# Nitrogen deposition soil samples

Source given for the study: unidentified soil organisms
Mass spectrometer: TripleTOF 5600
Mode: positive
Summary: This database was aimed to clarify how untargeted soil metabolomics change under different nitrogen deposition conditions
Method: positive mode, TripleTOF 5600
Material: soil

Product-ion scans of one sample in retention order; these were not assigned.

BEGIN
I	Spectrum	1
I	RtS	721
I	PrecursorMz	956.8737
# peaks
939.842 ... 100
639.576 ... 99
375.337 ... 16
401.347 ... 16
921.851 ... 15
358.307 ... 12
384.332 ... 10
939.784 ... 10
921.815 ... 8
665.601 ... 7
639.626 ... 6
591.257 ... 4
358.290 ... 3
END

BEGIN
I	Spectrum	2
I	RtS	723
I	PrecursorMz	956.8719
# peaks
939.848 ... 100
639.581 ... 90
401.351 ... 17
358.309 ... 14
375.332 ... 13
921.818 ... 12
384.335 ... 7
921.877 ... 5
940.839 ... 5
921.924 ... 3
384.320 ... 3
640.572 ... 3
665.597 ... 2
END

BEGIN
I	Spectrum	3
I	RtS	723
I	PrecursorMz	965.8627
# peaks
961.829 ... 100
665.598 ... 95
947.841 ... 42
401.358 ... 39
384.330 ... 26
661.567 ... 18
646.608 ... 17
961.897 ... 17
929.880 ... 17
646.620 ... 14
647.634 ... 12
382.388 ... 11
961.861 ... 11
947.931 ... 8
665.618 ... 7
665.657 ... 7
645.632 ... 7
665.557 ... 4
END

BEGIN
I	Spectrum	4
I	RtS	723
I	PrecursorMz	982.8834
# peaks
665.600 ... 100
965.862 ... 69
384.323 ... 26
947.859 ... 23
982.872 ... 19
401.349 ... 17
665.649 ... 12
965.924 ... 5
965.755 ... 5
680.540 ... 4
965.897 ... 4
666.603 ... 4
664.566 ... 4
401.368 ... 3
683.559 ... 3
680.564 ... 3
355.288 ... 2
END

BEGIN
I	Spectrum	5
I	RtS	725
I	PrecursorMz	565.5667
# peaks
310.310 ... 100
565.560 ... 77
282.280 ... 66
309.323 ... 46
281.297 ... 44
299.306 ... 25
547.559 ... 15
107.050 ... 5
327.346 ... 3
END

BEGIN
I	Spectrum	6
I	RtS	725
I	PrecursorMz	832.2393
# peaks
832.236 ... 100
355.069 ... 73
281.050 ... 28
221.083 ... 15
341.019 ... 12
429.084 ... 10
503.110 ... 9
415.034 ... 9
267.000 ... 8
147.065 ... 5
207.031 ... 4
326.963 ... 4
400.981 ... 4
815.207 ... 4
577.117 ... 3
489.059 ... 3
73.048 ... 3
295.103 ... 2
356.075 ... 2
END

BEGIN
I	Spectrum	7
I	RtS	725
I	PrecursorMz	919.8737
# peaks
619.611 ... 100
919.884 ... 76
355.066 ... 21
221.087 ... 11
341.022 ... 10
901.865 ... 9
281.065 ... 8
415.022 ... 8
281.047 ... 7
355.374 ... 6
901.906 ... 6
326.963 ... 5
147.066 ... 4
901.836 ... 4
266.994 ... 3
400.985 ... 2
355.086 ... 2
END

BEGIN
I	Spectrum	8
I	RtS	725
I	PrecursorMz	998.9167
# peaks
639.573 ... 100
939.852 ... 77
998.907 ... 61
981.889 ... 26
639.614 ... 17
384.313 ... 16
375.338 ... 15
619.609 ... 15
681.594 ... 13
619.627 ... 13
939.880 ... 10
619.586 ... 8
358.306 ... 6
921.867 ... 5
401.376 ... 3
END

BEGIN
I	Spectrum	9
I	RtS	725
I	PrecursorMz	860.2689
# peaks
860.266 ... 100
648.650 ... 31
648.676 ... 23
724.605 ... 20
666.660 ... 16
666.629 ... 12
647.635 ... 12
825.612 ... 9
683.629 ... 8
195.038 ... 6
46.067 ... 5
280.303 ... 5
750.552 ... 4
100.114 ... 3
384.406 ... 3
END

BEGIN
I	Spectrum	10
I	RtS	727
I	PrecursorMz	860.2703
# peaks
860.269 ... 100
648.643 ... 57
666.672 ... 15
195.044 ... 8
647.663 ... 8
620.552 ... 8
46.068 ... 8
195.033 ... 5
383.397 ... 4
648.676 ... 4
698.613 ... 3
698.665 ... 3
665.593 ... 3
497.182 ... 2
END

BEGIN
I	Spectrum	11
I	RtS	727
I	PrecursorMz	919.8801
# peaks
619.611 ... 100
919.876 ... 99
901.863 ... 16
381.381 ... 10
355.366 ... 5
620.612 ... 2
END

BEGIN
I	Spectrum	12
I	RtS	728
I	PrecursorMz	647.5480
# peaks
647.550 ... 100
444.420 ... 83
360.327 ... 51
402.369 ... 39
381.381 ... 15
366.369 ... 15
383.407 ... 13
381.289 ... 10
297.192 ... 3
402.159 ... 2
100.114 ... 2
END

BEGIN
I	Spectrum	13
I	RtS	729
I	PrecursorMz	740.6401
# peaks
645.630 ... 100
681.648 ... 81
381.384 ... 28
663.638 ... 27
364.356 ... 7
467.369 ... 6
705.594 ... 2
100.112 ... 2
END

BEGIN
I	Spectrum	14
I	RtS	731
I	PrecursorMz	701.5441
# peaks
665.597 ... 100
384.327 ... 49
401.353 ... 39
683.607 ... 21
355.301 ... 7
367.300 ... 3
666.605 ... 3
105.070 ... 3
131.086 ... 2
END

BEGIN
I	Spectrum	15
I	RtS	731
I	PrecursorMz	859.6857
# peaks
647.643 ... 100
665.649 ... 82
859.673 ... 32
195.037 ... 30
381.388 ... 25
158.154 ... 14
159.156 ... 10
383.390 ... 8
723.577 ... 7
723.602 ... 7
690.612 ... 6
116.967 ... 5
706.628 ... 3
END

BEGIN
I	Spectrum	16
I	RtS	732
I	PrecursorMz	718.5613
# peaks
665.596 ... 100
701.620 ... 43
384.326 ... 41
401.352 ... 36
683.607 ... 20
718.565 ... 16
355.299 ... 5
END

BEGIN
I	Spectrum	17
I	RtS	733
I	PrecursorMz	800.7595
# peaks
665.588 ... 100
701.620 ... 32
384.324 ... 31
401.350 ... 22
683.606 ... 15
665.637 ... 7
765.711 ... 5
783.727 ... 5
683.643 ... 5
666.598 ... 4
367.295 ... 4
355.301 ... 3
651.618 ... 3
800.762 ... 2
100.112 ... 2
END

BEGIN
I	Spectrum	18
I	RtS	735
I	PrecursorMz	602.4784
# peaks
585.417 ... 100
602.473 ... 98
352.254 ... 48
584.465 ... 35
89.061 ... 15
133.089 ... 15
181.082 ... 13
171.169 ... 8
334.243 ... 6
71.093 ... 5
283.262 ... 5
END

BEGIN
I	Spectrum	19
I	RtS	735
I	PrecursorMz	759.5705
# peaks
676.589 ... 100
759.570 ... 70
384.330 ... 43
666.593 ... 30
401.351 ... 29
696.632 ... 26
283.048 ... 25
431.383 ... 20
281.050 ... 19
701.648 ... 17
432.388 ... 14
696.673 ... 13
683.597 ... 13
74.098 ... 13
665.584 ... 13
665.611 ... 13
369.253 ... 13
342.999 ... 9
342.022 ... 9
696.612 ... 9
668.611 ... 8
281.037 ... 8
686.630 ... 6
668.635 ... 4
387.341 ... 3
221.079 ... 2
END

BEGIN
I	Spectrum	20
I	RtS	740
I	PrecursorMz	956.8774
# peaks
939.843 ... 100
665.600 ... 80
384.328 ... 17
401.352 ... 17
921.834 ... 15
683.607 ... 6
683.581 ... 4
639.595 ... 3
END

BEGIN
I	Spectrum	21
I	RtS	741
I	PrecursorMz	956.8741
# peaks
939.842 ... 100
665.594 ... 87
401.354 ... 22
384.326 ... 17
921.836 ... 13
683.609 ... 10
639.589 ... 5
END

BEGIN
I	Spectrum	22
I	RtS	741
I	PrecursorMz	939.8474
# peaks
665.596 ... 100
939.849 ... 81
401.352 ... 29
384.324 ... 25
921.835 ... 14
683.602 ... 11
639.586 ... 6
921.878 ... 3
666.606 ... 2
END

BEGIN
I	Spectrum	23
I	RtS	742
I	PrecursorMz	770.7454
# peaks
386.339 ... 100
102.129 ... 56
770.751 ... 44
403.363 ... 17
669.589 ... 15
669.628 ... 11
671.634 ... 10
105.072 ... 8
387.333 ... 6
386.363 ... 6
102.088 ... 5
490.461 ... 4
END

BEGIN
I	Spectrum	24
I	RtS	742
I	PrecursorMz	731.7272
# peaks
668.612 ... 100
686.622 ... 25
387.347 ... 24
386.340 ... 16
672.630 ... 15
384.333 ... 11
696.660 ... 10
695.620 ... 8
388.355 ... 8
403.368 ... 8
401.359 ... 7
669.620 ... 7
385.337 ... 7
714.665 ... 7
404.375 ... 6
685.645 ... 6
401.348 ... 5
385.315 ... 5
696.623 ... 4
670.616 ... 4
389.351 ... 3
105.069 ... 3
431.386 ... 3
402.365 ... 3
714.622 ... 3
696.638 ... 3
671.666 ... 3
667.628 ... 3
END

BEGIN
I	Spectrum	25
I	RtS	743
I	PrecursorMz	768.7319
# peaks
768.731 ... 100
669.628 ... 66
386.341 ... 58
403.361 ... 20
100.112 ... 17
403.388 ... 7
387.342 ... 6
681.664 ... 5
669.671 ... 5
669.698 ... 4
709.697 ... 4
387.375 ... 3
105.073 ... 2
509.494 ... 2
208.209 ... 2
END

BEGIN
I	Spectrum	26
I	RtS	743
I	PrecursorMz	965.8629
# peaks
965.862 ... 100
665.592 ... 88
947.863 ... 19
401.351 ... 16
384.324 ... 15
647.626 ... 13
646.636 ... 11
664.641 ... 6
920.881 ... 5
683.584 ... 5
384.300 ... 3
669.602 ... 3
665.651 ... 3
723.607 ... 2
382.388 ... 2
670.648 ... 2
END

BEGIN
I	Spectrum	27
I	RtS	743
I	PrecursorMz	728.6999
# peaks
669.631 ... 100
386.344 ... 90
728.701 ... 56
403.373 ... 40
665.600 ... 4
647.638 ... 4
105.070 ... 3
670.616 ... 2
END

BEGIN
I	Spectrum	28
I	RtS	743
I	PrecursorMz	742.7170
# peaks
742.719 ... 100
74.098 ... 47
386.339 ... 43
665.619 ... 22
669.629 ... 18
647.630 ... 10
667.632 ... 7
647.655 ... 7
384.317 ... 6
382.385 ... 6
683.588 ... 5
646.623 ... 5
403.362 ... 5
401.353 ... 4
725.649 ... 4
384.330 ... 4
683.668 ... 4
683.642 ... 4
669.656 ... 4
665.579 ... 4
105.072 ... 3
122.097 ... 2
397.381 ... 2
387.354 ... 2
725.702 ... 1
683.702 ... 1
403.380 ... 1
END

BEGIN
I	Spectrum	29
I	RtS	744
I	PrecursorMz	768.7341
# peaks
768.732 ... 100
669.629 ... 64
386.344 ... 54
403.380 ... 38
100.112 ... 21
669.591 ... 7
495.435 ... 4
708.612 ... 4
708.586 ... 3
396.191 ... 3
677.691 ... 3
509.490 ... 3
83.085 ... 2
122.107 ... 2
386.372 ... 1
END

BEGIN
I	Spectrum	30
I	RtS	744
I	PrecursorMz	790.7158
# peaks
122.097 ... 100
790.726 ... 26
401.355 ... 25
386.342 ... 24
669.638 ... 22
384.326 ... 21
701.613 ... 18
723.598 ... 10
695.639 ... 10
665.605 ... 8
701.583 ... 7
701.640 ... 7
667.584 ... 7
665.586 ... 7
665.629 ... 7
705.625 ... 5
683.610 ... 5
241.220 ... 4
105.071 ... 4
183.104 ... 4
403.369 ... 4
145.098 ... 2
END

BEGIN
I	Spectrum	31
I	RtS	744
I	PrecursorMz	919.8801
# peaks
919.876 ... 100
645.621 ... 72
381.388 ... 11
901.885 ... 11
663.628 ... 9
619.604 ... 6
364.346 ... 4
663.665 ... 4
646.635 ... 4
END

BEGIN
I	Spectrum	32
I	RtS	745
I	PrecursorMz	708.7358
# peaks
649.654 ... 100
691.620 ... 76
383.400 ... 22
366.366 ... 8
645.627 ... 7
100.112 ... 5
663.625 ... 4
END

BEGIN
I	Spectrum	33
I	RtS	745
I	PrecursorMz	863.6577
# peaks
195.036 ... 100
386.343 ... 61
863.669 ... 50
669.620 ... 30
116.967 ... 9
105.071 ... 7
382.384 ... 6
134.977 ... 6
163.082 ... 4
294.289 ... 3
373.183 ... 2
END

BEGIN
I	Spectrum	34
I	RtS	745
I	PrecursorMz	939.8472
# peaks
665.595 ... 100
384.321 ... 31
401.355 ... 30
921.839 ... 9
639.585 ... 8
683.616 ... 4
921.799 ... 3
375.338 ... 3
683.633 ... 2
END

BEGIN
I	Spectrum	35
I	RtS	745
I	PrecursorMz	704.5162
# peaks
669.619 ... 100
668.609 ... 86
386.335 ... 40
387.346 ... 36
385.326 ... 31
402.355 ... 28
686.626 ... 26
403.359 ... 20
388.346 ... 19
659.605 ... 19
687.613 ... 17
687.636 ... 15
575.498 ... 13
401.356 ... 13
666.604 ... 11
404.370 ... 10
668.641 ... 8
667.590 ... 7
384.316 ... 6
303.253 ... 6
356.298 ... 5
404.344 ... 5
405.369 ... 4
384.339 ... 4
666.618 ... 4
387.319 ... 3
END

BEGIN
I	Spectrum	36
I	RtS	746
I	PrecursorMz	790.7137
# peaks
665.603 ... 100
122.097 ... 95
701.624 ... 72
384.318 ... 70
720.641 ... 39
790.705 ... 22
667.630 ... 20
402.351 ... 17
385.344 ... 15
669.628 ... 10
227.199 ... 9
386.332 ... 8
386.368 ... 8
695.653 ... 5
105.074 ... 4
END

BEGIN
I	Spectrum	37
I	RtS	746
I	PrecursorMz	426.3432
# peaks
339.237 ... 100
409.300 ... 98
381.294 ... 91
255.152 ... 37
89.062 ... 35
133.084 ... 31
101.059 ... 23
297.199 ... 17
133.062 ... 13
45.037 ... 5
94.067 ... 4
74.100 ... 3
END

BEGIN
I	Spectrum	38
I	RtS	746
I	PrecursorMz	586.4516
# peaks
586.454 ... 100
569.416 ... 93
107.047 ... 38
89.058 ... 34
195.040 ... 29
145.068 ... 25
569.389 ... 25
133.063 ... 24
214.251 ... 23
199.208 ... 22
237.087 ... 20
87.044 ... 19
171.081 ... 14
163.078 ... 13
116.974 ... 11
89.063 ... 10
133.085 ... 9
177.105 ... 7
END

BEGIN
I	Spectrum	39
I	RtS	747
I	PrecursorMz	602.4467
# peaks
585.420 ... 100
352.267 ... 74
171.181 ... 41
334.240 ... 38
89.058 ... 20
133.086 ... 14
END

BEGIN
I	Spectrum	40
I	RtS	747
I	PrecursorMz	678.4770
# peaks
678.477 ... 100
383.395 ... 99
661.450 ... 37
383.423 ... 28
366.374 ... 28
661.428 ... 19
643.616 ... 18
133.086 ... 17
100.115 ... 16
177.114 ... 13
309.192 ... 8
133.066 ... 8
273.223 ... 8
195.040 ... 7
649.653 ... 6
147.079 ... 6
89.060 ... 2
END

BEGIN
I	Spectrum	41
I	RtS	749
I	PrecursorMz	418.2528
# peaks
201.112 ... 100
46.069 ... 64
129.054 ... 62
401.212 ... 46
111.044 ... 34
183.100 ... 27
329.155 ... 25
400.322 ... 20
101.061 ... 11
83.047 ... 11
255.157 ... 8
401.245 ... 7
383.229 ... 7
311.147 ... 6
55.056 ... 5
191.101 ... 5
209.124 ... 4
418.253 ... 3
END

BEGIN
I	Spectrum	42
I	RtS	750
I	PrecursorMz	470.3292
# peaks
80.051 ... 100
133.086 ... 62
453.338 ... 34
177.119 ... 28
221.130 ... 24
89.058 ... 18
470.324 ... 17
117.091 ... 17
87.043 ... 15
45.038 ... 14
89.066 ... 10
71.086 ... 9
59.050 ... 4
END

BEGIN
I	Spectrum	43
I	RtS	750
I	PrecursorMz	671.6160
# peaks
387.342 ... 100
388.334 ... 59
388.350 ... 55
653.603 ... 53
386.337 ... 45
404.378 ... 37
105.068 ... 26
145.068 ... 11
106.072 ... 10
END

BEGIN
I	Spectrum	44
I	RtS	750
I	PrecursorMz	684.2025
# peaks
684.207 ... 100
666.622 ... 69
671.633 ... 50
341.022 ... 44
429.085 ... 34
667.627 ... 30
355.075 ... 30
384.320 ... 29
648.625 ... 28
385.326 ... 21
221.086 ... 19
666.666 ... 19
353.130 ... 15
429.107 ... 14
666.575 ... 13
266.999 ... 13
401.363 ... 10
671.665 ... 9
648.666 ... 9
647.615 ... 9
283.284 ... 9
402.361 ... 9
207.033 ... 7
401.007 ... 7
667.582 ... 7
147.068 ... 6
105.071 ... 5
326.971 ... 5
END

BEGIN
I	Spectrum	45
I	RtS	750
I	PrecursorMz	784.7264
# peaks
667.609 ... 100
685.619 ... 23
386.346 ... 20
724.589 ... 15
403.367 ... 11
401.333 ... 11
401.358 ... 10
667.645 ... 8
384.327 ... 7
649.665 ... 7
403.388 ... 6
122.095 ... 5
557.246 ... 4
100.112 ... 4
355.302 ... 3
83.086 ... 3
685.650 ... 2
667.567 ... 2
END

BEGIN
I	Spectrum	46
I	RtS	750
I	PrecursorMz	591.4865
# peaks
574.299 ... 100
591.487 ... 86
308.291 ... 82
388.358 ... 63
574.402 ... 46
133.089 ... 41
325.314 ... 41
346.303 ... 33
374.177 ... 31
304.260 ... 31
574.276 ... 31
310.313 ... 25
173.083 ... 25
291.232 ... 22
309.334 ... 17
304.279 ... 17
573.554 ... 15
111.043 ... 15
248.211 ... 15
502.243 ... 14
174.084 ... 13
346.319 ... 12
201.121 ... 9
321.115 ... 6
80.049 ... 6
107.085 ... 3
END

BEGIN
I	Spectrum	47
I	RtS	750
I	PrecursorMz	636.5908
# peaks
618.574 ... 100
636.584 ... 87
334.347 ... 21
352.351 ... 15
619.591 ... 11
591.507 ... 8
619.628 ... 7
370.377 ... 6
352.341 ... 6
620.484 ... 5
619.358 ... 5
95.088 ... 5
591.584 ... 5
369.113 ... 4
619.445 ... 3
600.593 ... 3
END

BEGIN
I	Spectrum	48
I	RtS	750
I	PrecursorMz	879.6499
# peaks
195.037 ... 100
685.649 ... 48
667.607 ... 48
879.655 ... 27
116.971 ... 16
685.630 ... 11
134.978 ... 5
384.333 ... 4
667.638 ... 3
END

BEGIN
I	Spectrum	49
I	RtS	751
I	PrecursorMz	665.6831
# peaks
647.644 ... 100
381.383 ... 25
383.397 ... 23
100.113 ... 7
366.374 ... 7
364.362 ... 7
384.330 ... 6
401.352 ... 5
648.649 ... 3
367.299 ... 3
629.628 ... 2
END

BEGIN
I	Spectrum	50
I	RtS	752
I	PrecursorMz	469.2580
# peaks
469.253 ... 100
101.057 ... 4
END

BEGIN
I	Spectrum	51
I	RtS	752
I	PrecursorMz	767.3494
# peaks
767.341 ... 100
395.166 ... 16
707.620 ... 12
646.609 ... 4
281.054 ... 2
102.124 ... 1
221.131 ... 1
END
